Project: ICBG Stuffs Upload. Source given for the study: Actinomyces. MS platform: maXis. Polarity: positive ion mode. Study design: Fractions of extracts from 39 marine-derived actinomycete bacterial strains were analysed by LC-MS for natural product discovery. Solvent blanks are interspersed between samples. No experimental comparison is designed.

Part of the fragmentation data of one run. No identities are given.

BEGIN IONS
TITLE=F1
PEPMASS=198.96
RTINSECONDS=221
49.48 25
59.15 22
120.95 31
122.95 24
128.96 26
134.35 24
137.95 26
138.96 34
139.97 24
156.96 100
160.98 22
162.94 22
174.98 57
176.98 31
END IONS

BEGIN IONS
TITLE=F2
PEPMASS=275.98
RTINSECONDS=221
116.93 79
129.90 54
134.94 75
162.95 44
198.93 61
198.96 44
199.98 38
204.93 38
216.94 100
222.94 43
234.95 90
235.96 44
239.94 45
273.89 47
END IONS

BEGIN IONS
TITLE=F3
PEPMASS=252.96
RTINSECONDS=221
96.95 20
137.96 22
138.97 19
163.40 24
182.92 19
198.93 75
198.97 21
208.92 20
212.97 19
216.94 39
231.43 19
234.95 100
235.95 23
252.95 46
END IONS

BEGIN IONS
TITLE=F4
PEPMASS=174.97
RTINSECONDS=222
88.95 31
97.96 57
101.95 30
106.96 32
120.95 31
122.95 39
133.98 65
134.94 35
138.95 98
154.97 32
156.96 100
158.97 59
162.92 34
174.97 79
END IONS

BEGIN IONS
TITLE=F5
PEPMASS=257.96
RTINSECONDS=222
78.07 27
94.17 33
116.97 43
133.98 35
158.93 33
165.08 30
170.92 31
179.92 29
182.93 38
199.93 30
200.93 70
216.94 87
234.95 100
236.95 28
END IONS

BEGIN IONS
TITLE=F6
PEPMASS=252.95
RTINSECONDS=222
79.18 26
83.56 25
134.95 25
156.52 25
164.03 33
195.41 25
198.93 100
210.92 27
216.94 93
217.39 28
234.95 68
236.95 29
239.94 30
252.96 37
END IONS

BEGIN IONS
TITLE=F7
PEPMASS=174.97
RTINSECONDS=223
98.91 29
106.96 31
116.93 39
120.94 38
120.95 45
125.48 30
138.95 51
140.96 46
142.99 30
156.96 71
157.96 28
168.00 30
171.17 28
174.97 100
END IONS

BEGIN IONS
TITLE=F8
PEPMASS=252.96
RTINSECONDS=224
57.84 31
163.97 26
180.92 34
193.45 27
198.93 58
199.93 60
200.92 37
208.93 44
216.94 43
218.99 29
230.94 28
234.95 100
235.95 32
252.95 67
END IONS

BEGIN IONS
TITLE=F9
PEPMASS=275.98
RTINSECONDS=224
152.95 41
180.93 38
180.95 37
191.94 33
198.93 100
198.95 41
208.93 34
212.92 35
216.94 91
218.94 31
234.95 73
235.95 42
245.91 37
261.42 33
END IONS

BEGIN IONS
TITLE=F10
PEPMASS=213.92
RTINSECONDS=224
65.32 42
97.96 81
106.96 37
108.96 40
109.97 52
112.42 38
115.97 44
124.97 40
133.98 100
134.98 49
142.98 71
144.98 37
150.95 44
172.79 40
END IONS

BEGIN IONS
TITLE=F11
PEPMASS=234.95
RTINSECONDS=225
120.95 32
133.98 44
138.96 40
180.92 56
182.91 31
185.93 45
198.93 57
199.92 33
200.94 75
208.92 39
209.95 31
216.94 55
218.99 33
234.95 100
END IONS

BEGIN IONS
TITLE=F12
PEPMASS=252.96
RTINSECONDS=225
59.24 14
132.90 11
148.94 11
180.92 12
182.94 12
198.93 20
199.92 12
201.08 12
201.92 12
216.94 32
217.93 13
218.94 11
234.95 100
252.95 22
END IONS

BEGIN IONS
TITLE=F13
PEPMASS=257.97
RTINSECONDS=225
76.61 49
122.90 46
151.08 53
173.96 49
198.92 100
199.91 48
201.43 56
208.44 46
216.93 68
218.93 66
233.96 41
234.94 83
235.94 70
252.94 51
END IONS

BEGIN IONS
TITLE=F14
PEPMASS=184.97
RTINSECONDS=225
97.96 67
99.55 39
100.46 36
106.96 38
107.46 44
115.97 68
116.97 62
118.54 36
133.86 38
133.98 100
142.99 78
154.96 38
167.91 37
172.97 54
END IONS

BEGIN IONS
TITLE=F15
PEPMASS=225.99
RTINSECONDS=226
104.01 49
116.94 34
138.96 100
139.96 52
156.98 67
164.92 39
165.92 43
166.96 45
167.06 43
169.17 35
170.97 44
174.99 82
184.97 44
201.96 58
END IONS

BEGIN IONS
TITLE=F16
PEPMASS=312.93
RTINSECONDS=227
195.42 20
210.90 21
214.92 24
222.94 22
244.11 20
250.96 30
252.40 26
257.89 22
258.80 23
258.90 44
264.92 26
276.91 52
278.90 21
294.92 100
END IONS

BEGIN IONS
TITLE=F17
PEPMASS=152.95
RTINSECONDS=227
81.92 57
106.22 45
116.93 49
117.94 47
118.06 33
134.94 100
152.95 47
END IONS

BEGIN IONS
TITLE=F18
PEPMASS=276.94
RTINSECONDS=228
116.93 52
138.97 54
149.00 51
178.40 58
180.92 57
198.91 52
198.93 91
199.93 92
216.95 100
228.89 57
234.95 85
235.95 91
252.99 52
259.97 52
END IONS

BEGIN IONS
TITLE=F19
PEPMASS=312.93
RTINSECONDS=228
109.10 32
118.49 43
145.05 39
166.99 31
225.90 43
243.42 43
245.91 39
258.90 100
261.89 34
270.90 38
276.91 65
278.90 32
294.91 40
295.91 33
END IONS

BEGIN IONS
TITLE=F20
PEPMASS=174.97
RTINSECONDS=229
88.95 33
98.95 30
116.93 50
116.98 35
120.94 50
122.95 31
125.47 30
133.98 38
134.94 47
140.95 30
152.95 50
156.96 73
172.97 34
174.97 100
END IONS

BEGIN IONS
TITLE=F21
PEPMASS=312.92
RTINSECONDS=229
149.05 30
158.92 33
165.67 41
187.20 34
202.98 34
258.89 33
260.90 36
268.92 31
270.95 34
273.89 32
276.91 100
294.91 52
296.90 40
299.35 36
END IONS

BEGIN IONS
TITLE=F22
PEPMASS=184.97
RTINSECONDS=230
88.95 35
97.96 33
98.38 32
106.96 86
111.96 41
115.97 85
124.97 67
133.98 100
134.94 32
136.95 33
150.96 34
154.96 37
163.87 32
172.96 34
END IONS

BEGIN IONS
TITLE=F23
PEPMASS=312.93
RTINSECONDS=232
49.86 56
116.23 47
132.19 66
161.92 65
199.86 58
225.86 49
235.29 47
236.86 70
251.89 58
258.89 87
260.91 46
269.94 60
294.92 100
296.92 75
END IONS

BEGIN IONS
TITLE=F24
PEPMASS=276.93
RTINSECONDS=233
58.06 34
115.80 27
116.93 33
134.71 30
152.95 60
178.92 32
191.42 36
193.39 34
198.93 75
199.93 32
202.91 27
216.94 58
234.95 100
236.95 30
END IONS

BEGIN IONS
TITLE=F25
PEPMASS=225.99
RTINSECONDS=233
104.96 25
120.95 25
122.97 29
138.96 100
153.60 35
156.97 76
159.22 31
166.96 44
174.98 36
178.45 33
184.44 38
184.98 33
191.94 40
203.94 29
END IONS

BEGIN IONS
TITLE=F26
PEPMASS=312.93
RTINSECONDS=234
158.92 53
210.92 63
213.42 59
225.64 59
253.39 49
271.24 56
276.91 49
277.89 49
278.90 51
290.90 100
294.92 75
295.93 49
296.91 70
301.40 59
END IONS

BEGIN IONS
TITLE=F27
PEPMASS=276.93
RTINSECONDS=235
116.94 31
132.41 36
133.91 29
134.94 97
144.09 26
180.92 48
180.95 30
198.92 60
230.93 29
234.95 100
235.00 29
236.95 29
249.41 28
255.97 29
END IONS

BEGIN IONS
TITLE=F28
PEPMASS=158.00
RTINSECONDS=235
67.64 48
88.95 50
97.96 51
98.96 43
113.50 51
116.46 50
116.93 100
125.48 35
125.97 49
128.98 32
133.98 95
134.94 35
138.97 59
148.94 42
END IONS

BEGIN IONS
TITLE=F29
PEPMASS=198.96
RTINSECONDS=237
95.38 31
114.15 25
120.95 64
138.95 47
138.98 29
147.74 26
156.96 100
158.97 53
162.97 27
165.46 31
173.98 25
174.98 36
175.97 41
176.98 53
END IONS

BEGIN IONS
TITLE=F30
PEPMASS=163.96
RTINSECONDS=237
54.63 42
97.96 41
98.46 49
106.96 36
115.97 50
124.97 36
125.97 47
127.94 45
134.48 47
135.94 40
142.98 100
152.00 44
153.97 42
163.97 41
END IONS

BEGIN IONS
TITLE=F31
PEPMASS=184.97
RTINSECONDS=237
97.96 36
98.96 24
104.96 20
114.95 20
115.92 24
115.97 100
116.47 22
124.84 20
124.98 40
133.98 47
142.98 58
155.16 22
163.96 22
174.98 30
END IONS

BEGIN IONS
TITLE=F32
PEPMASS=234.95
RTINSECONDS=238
156.97 42
160.91 49
164.61 54
168.93 45
176.91 46
185.95 46
191.94 44
198.93 100
201.03 43
203.92 55
212.45 42
216.94 45
216.94 60
234.94 47
END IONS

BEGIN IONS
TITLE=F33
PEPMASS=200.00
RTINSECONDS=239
99.94 37
121.95 33
134.95 37
138.95 51
140.97 100
146.02 33
146.45 34
152.95 33
156.97 62
158.97 52
159.96 34
174.98 60
177.98 32
179.02 34
END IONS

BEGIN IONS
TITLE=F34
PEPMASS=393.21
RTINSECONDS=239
77.88 49
93.71 51
167.17 49
200.96 59
218.48 45
251.38 60
272.64 53
284.94 53
314.85 53
318.86 42
326.37 61
334.83 52
374.36 54
393.21 100
END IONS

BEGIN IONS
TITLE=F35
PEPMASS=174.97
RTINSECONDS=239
56.45 33
94.24 32
105.12 30
116.93 33
118.93 34
122.95 37
124.98 37
136.98 35
138.95 39
138.98 36
156.96 100
157.00 33
158.97 33
174.97 74
END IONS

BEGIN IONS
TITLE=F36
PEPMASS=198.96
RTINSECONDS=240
53.52 21
70.73 28
106.33 21
106.99 21
120.95 41
122.95 27
138.95 36
140.95 23
156.96 70
174.97 100
175.98 26
176.98 39
191.61 22
191.94 27
END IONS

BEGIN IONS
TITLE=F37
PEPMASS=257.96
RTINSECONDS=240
158.93 100
164.92 66
172.41 55
177.40 53
183.93 47
185.91 52
194.91 47
198.92 93
212.91 51
216.94 49
218.94 47
229.04 50
234.94 69
236.94 52
END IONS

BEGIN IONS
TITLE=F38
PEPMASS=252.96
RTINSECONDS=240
156.97 22
180.92 28
185.91 24
198.93 80
199.91 20
200.30 21
206.94 22
216.94 100
217.94 20
230.93 23
234.49 21
234.95 69
239.92 21
250.94 21
END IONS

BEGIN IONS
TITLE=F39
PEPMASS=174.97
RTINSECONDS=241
52.37 33
77.04 40
91.93 39
106.96 39
115.96 38
120.96 43
124.97 51
125.98 32
134.95 31
138.95 59
142.98 33
143.99 33
156.96 100
174.98 31
END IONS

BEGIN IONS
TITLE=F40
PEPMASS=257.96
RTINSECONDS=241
113.78 55
129.07 66
133.97 53
144.07 55
156.41 60
182.91 47
198.93 97
200.93 98
208.92 100
210.94 49
214.41 58
214.91 52
217.43 68
235.94 53
END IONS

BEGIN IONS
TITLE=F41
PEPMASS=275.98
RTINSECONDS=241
64.33 31
91.87 34
112.92 36
146.93 32
186.84 31
194.91 80
198.28 34
198.92 100
199.93 35
216.94 71
231.89 36
234.95 95
235.01 29
235.94 54
END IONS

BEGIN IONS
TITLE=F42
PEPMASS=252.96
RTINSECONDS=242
47.01 23
59.22 26
61.47 26
72.70 21
133.92 22
136.95 26
156.96 24
198.93 59
199.92 38
216.93 100
230.93 24
231.41 24
234.95 67
249.43 26
END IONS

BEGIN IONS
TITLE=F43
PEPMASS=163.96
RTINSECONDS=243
106.96 26
115.97 42
116.92 21
122.02 21
123.78 19
124.97 100
133.98 26
136.95 29
142.99 21
143.49 29
143.98 25
145.95 21
146.45 25
156.98 21
END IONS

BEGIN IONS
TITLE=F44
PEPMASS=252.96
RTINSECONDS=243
120.95 29
125.97 23
161.95 25
180.86 25
186.93 23
198.93 100
203.94 24
208.93 33
216.94 73
219.92 26
233.92 27
234.95 73
236.95 23
252.95 35
END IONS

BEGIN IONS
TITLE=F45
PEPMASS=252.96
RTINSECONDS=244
134.99 29
138.96 42
150.92 26
159.85 26
180.92 26
183.91 26
198.92 49
200.94 48
216.94 41
221.93 26
230.92 28
232.97 30
233.97 27
234.95 100
END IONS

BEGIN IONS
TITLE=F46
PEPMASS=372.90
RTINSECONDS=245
80.97 38
252.40 45
256.35 50
280.91 49
287.03 42
290.90 100
298.89 49
300.90 52
318.87 75
333.39 42
336.88 45
337.40 45
338.88 50
372.91 40
END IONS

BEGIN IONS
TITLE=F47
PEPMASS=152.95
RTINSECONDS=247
116.93 23
116.95 7
134.94 100
END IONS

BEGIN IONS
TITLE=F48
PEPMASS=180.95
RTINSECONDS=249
97.99 58
113.96 65
116.93 77
125.96 46
134.94 34
138.98 12
140.47 63
141.98 41
152.96 100
158.97 43
175.00 35
END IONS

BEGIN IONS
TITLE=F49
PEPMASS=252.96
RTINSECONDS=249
80.15 23
81.73 24
165.98 25
167.58 24
177.40 29
198.93 100
199.93 28
201.95 33
208.92 25
216.94 71
217.92 27
218.94 25
234.95 77
235.96 28
END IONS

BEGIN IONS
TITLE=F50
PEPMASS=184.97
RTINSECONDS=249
88.95 40
97.96 78
98.96 37
106.97 80
115.97 43
116.46 35
124.97 75
133.98 100
134.48 36
134.98 34
142.98 82
156.97 34
163.96 41
174.99 37
END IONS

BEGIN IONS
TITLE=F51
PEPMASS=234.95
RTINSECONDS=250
63.77 45
120.95 43
136.93 40
174.98 43
177.94 55
181.91 72
196.62 42
200.94 45
202.95 41
203.44 40
214.95 39
216.94 36
218.95 41
234.95 100
END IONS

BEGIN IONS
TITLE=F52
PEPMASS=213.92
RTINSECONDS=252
106.97 62
118.94 22
124.97 45
133.98 100
138.96 26
142.99 24
143.48 22
155.46 23
163.96 23
165.42 25
168.92 32
174.98 39
193.92 26
202.95 25
END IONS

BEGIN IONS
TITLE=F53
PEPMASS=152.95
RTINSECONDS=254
116.93 18
134.94 100
150.13 26
152.95 34
END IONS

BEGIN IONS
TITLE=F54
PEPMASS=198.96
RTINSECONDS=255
83.78 28
120.95 79
122.95 55
134.94 58
138.96 100
140.95 28
145.45 31
156.97 59
157.96 30
158.96 35
174.98 72
176.98 52
192.98 31
194.99 36
END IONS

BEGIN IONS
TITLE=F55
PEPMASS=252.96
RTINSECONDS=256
163.96 28
175.03 29
180.92 39
194.10 31
194.90 28
197.95 26
198.93 100
200.93 24
204.41 24
208.93 28
216.93 42
234.94 94
240.04 28
252.96 28
END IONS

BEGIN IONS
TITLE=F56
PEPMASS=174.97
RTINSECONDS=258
78.84 48
90.96 49
97.96 62
123.40 50
125.48 54
138.95 51
140.96 58
142.98 51
145.95 48
154.99 50
156.96 100
158.97 42
170.97 47
174.97 68
END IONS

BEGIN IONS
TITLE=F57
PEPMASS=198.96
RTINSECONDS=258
87.13 33
120.96 25
122.94 38
138.95 56
139.95 44
140.96 65
141.97 26
156.97 68
157.06 24
158.97 90
174.97 100
176.98 57
176.99 29
177.01 27
END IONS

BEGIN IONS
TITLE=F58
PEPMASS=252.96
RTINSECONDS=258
137.95 33
160.48 30
168.92 28
180.92 27
194.91 40
198.93 100
202.95 33
208.92 27
216.94 86
216.97 49
217.44 30
230.92 30
234.95 74
236.95 29
END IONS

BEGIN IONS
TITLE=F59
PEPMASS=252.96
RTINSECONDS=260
66.32 22
75.63 21
83.94 26
130.93 24
177.96 26
198.93 57
200.93 24
213.92 22
216.94 47
229.91 23
234.95 100
247.92 30
250.95 29
252.95 26
END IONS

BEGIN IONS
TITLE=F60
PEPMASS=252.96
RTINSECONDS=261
80.21 30
95.88 32
113.39 29
158.93 32
163.01 28
180.92 35
198.93 81
208.93 30
212.85 27
213.93 28
216.94 65
217.94 31
234.95 100
252.96 47
END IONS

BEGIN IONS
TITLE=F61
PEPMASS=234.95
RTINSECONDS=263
95.09 35
106.65 36
108.16 34
132.91 31
143.94 32
168.06 28
191.94 32
193.95 33
198.92 59
202.96 30
203.46 33
216.94 100
218.94 32
234.95 38
END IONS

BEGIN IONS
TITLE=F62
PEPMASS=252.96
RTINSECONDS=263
176.93 28
180.92 23
183.92 27
198.88 24
198.92 72
199.91 30
200.93 30
208.43 28
216.93 50
216.96 42
234.95 100
235.96 25
239.95 29
248.93 33
END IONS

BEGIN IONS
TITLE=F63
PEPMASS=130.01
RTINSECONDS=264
116.93 100
118.80 37
END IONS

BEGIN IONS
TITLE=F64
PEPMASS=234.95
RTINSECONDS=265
88.84 57
105.95 65
120.95 86
142.51 58
165.22 55
168.93 60
183.91 65
191.94 59
198.92 87
204.43 58
216.94 100
218.93 83
232.97 58
234.95 91
END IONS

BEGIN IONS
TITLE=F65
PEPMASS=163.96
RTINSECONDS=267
71.54 60
88.95 41
97.96 45
98.96 48
118.93 46
124.97 45
133.98 100
134.94 40
135.98 33
138.96 35
142.99 46
143.48 37
156.97 64
163.96 36
END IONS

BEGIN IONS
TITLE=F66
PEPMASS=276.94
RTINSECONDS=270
52.38 37
133.92 38
134.94 52
188.97 43
190.92 38
207.96 46
209.92 39
216.94 100
217.95 37
234.95 98
235.95 46
236.46 44
252.96 41
270.91 37
END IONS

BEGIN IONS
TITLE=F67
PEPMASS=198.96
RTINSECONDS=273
53.87 24
57.35 23
61.74 23
84.37 24
120.95 37
122.95 53
131.97 27
134.95 23
138.95 50
140.96 36
154.97 24
156.96 100
158.97 53
174.98 58
END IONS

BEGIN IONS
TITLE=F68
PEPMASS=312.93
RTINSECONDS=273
123.12 51
216.93 49
229.48 48
234.93 52
252.88 53
258.89 85
260.92 56
270.41 52
276.91 83
278.90 68
281.94 50
291.39 50
294.92 100
300.89 52
END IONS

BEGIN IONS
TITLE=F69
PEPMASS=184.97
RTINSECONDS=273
49.35 44
88.95 47
97.95 58
106.96 43
115.77 44
115.97 50
116.97 54
133.98 100
134.95 44
138.97 48
142.99 56
154.96 45
158.96 52
163.96 45
END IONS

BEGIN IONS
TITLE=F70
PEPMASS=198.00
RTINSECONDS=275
70.30 32
80.75 27
96.68 35
120.95 57
125.94 27
128.05 28
134.99 28
138.95 100
156.96 90
157.99 28
159.98 34
171.56 28
174.98 85
176.97 47
END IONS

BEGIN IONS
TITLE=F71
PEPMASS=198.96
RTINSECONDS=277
57.58 42
78.15 46
106.99 37
120.95 66
138.95 100
138.97 62
139.95 38
140.96 47
156.96 73
158.96 77
174.98 50
175.97 36
176.98 42
177.96 47
END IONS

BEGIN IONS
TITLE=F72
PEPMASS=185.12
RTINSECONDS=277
48.25 36
115.97 40
122.97 43
124.97 54
125.47 43
127.03 45
133.98 100
134.97 49
152.96 41
163.96 42
172.97 45
174.95 38
174.98 41
176.89 40
END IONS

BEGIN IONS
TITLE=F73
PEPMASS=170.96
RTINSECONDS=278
54.08 16
71.37 33
97.96 40
110.97 36
116.93 58
125.48 34
134.94 28
135.94 36
146.97 23
152.96 100
153.96 40
163.96 44
170.96 17
END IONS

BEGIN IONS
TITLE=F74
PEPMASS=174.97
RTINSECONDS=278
67.22 24
88.95 26
115.97 28
120.94 33
121.96 25
133.97 45
134.94 26
138.95 100
139.95 39
147.10 25
150.96 24
151.04 26
163.96 30
174.97 75
END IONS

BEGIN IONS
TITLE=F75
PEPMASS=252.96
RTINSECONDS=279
70.71 30
116.93 31
180.92 47
192.94 29
194.95 36
198.93 100
200.93 29
208.43 32
216.94 96
230.93 30
233.44 33
234.95 96
236.94 28
252.95 36
END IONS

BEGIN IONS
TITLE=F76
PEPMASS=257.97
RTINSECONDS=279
98.16 33
115.55 39
164.92 40
198.92 100
200.95 47
208.43 64
208.93 42
210.93 40
218.93 34
219.92 41
234.94 89
236.94 41
236.98 37
256.18 34
END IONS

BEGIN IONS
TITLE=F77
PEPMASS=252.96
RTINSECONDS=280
116.73 27
130.94 32
138.96 26
145.96 30
165.90 30
170.96 31
176.17 27
180.92 45
198.93 41
198.97 26
216.93 90
221.93 26
234.95 100
252.95 26
END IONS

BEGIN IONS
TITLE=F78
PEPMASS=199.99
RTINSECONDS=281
67.99 29
75.76 27
119.02 27
120.95 73
122.95 100
138.95 92
138.98 27
139.95 34
140.96 73
150.96 29
156.96 70
158.97 49
174.97 87
176.97 29
END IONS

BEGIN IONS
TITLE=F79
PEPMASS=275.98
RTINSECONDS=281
51.57 41
116.04 41
153.96 40
169.05 38
173.98 41
188.93 39
198.93 41
212.90 41
216.40 54
216.94 59
216.97 41
234.95 100
240.92 45
261.95 65
END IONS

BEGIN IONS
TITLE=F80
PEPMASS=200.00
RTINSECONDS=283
58.27 46
64.30 38
116.93 63
122.95 78
138.95 68
140.96 100
144.97 38
145.44 42
156.96 53
162.97 42
172.96 37
174.97 47
174.98 88
176.98 37
END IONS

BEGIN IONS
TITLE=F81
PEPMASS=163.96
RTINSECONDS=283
84.05 43
88.95 70
89.46 53
93.03 33
116.97 37
118.96 43
123.96 36
124.98 56
126.95 51
127.94 38
133.98 100
134.95 49
142.99 51
163.97 44
END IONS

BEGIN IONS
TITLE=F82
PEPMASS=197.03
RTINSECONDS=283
45.47 34
120.49 46
120.95 80
122.95 35
134.52 38
134.94 33
137.45 41
140.96 78
150.98 30
156.96 100
174.98 74
175.98 30
176.98 36
192.98 36
END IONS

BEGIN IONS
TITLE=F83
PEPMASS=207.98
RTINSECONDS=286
104.97 43
113.25 42
113.78 42
116.94 52
120.95 90
122.98 47
125.94 43
138.96 46
139.98 57
148.45 45
152.93 47
156.03 43
156.97 100
176.98 43
END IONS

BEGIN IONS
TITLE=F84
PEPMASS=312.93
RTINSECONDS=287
140.92 49
189.05 56
201.09 52
220.43 50
261.94 49
262.92 60
276.91 93
277.90 52
279.11 61
284.40 57
290.91 59
294.92 100
296.90 60
312.93 53
END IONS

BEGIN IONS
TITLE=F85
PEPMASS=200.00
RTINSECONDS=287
89.22 37
106.99 33
112.49 33
122.95 47
138.96 65
140.96 100
142.96 48
156.96 47
156.97 87
158.97 90
160.97 34
172.96 42
174.98 60
176.98 61
END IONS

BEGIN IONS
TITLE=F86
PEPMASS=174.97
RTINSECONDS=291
104.95 44
115.05 40
115.97 67
116.93 36
118.45 32
124.97 33
134.48 32
138.95 41
138.98 53
152.95 34
156.97 56
161.96 33
166.95 34
174.97 100
END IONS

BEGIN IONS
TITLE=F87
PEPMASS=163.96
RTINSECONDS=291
46.45 39
56.77 45
97.95 54
97.98 48
107.97 57
111.06 41
116.94 48
124.97 48
125.48 59
133.93 43
133.98 90
134.95 41
142.98 52
154.96 100
END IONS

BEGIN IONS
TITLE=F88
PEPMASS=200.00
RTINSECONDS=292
47.65 58
59.83 58
75.63 55
96.97 53
97.94 50
106.95 67
111.01 53
120.95 100
122.95 97
140.96 67
158.96 58
174.98 79
180.94 50
186.94 51
END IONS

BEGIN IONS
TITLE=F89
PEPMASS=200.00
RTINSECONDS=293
54.23 42
88.74 41
116.93 100
120.94 46
120.95 46
122.95 66
134.94 78
138.96 98
140.96 62
156.96 71
158.97 55
174.98 79
175.97 43
193.98 45
END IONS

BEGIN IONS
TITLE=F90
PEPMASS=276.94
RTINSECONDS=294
79.31 27
96.93 26
110.36 35
116.93 23
148.94 29
167.92 26
182.92 22
194.91 20
198.93 100
200.92 22
204.95 27
218.94 24
220.94 27
234.95 46
END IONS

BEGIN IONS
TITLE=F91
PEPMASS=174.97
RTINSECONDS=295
74.25 51
107.04 37
118.94 35
124.97 43
125.09 36
128.06 34
134.95 40
138.95 100
154.47 39
156.97 77
157.95 36
158.96 51
168.93 35
174.98 40
END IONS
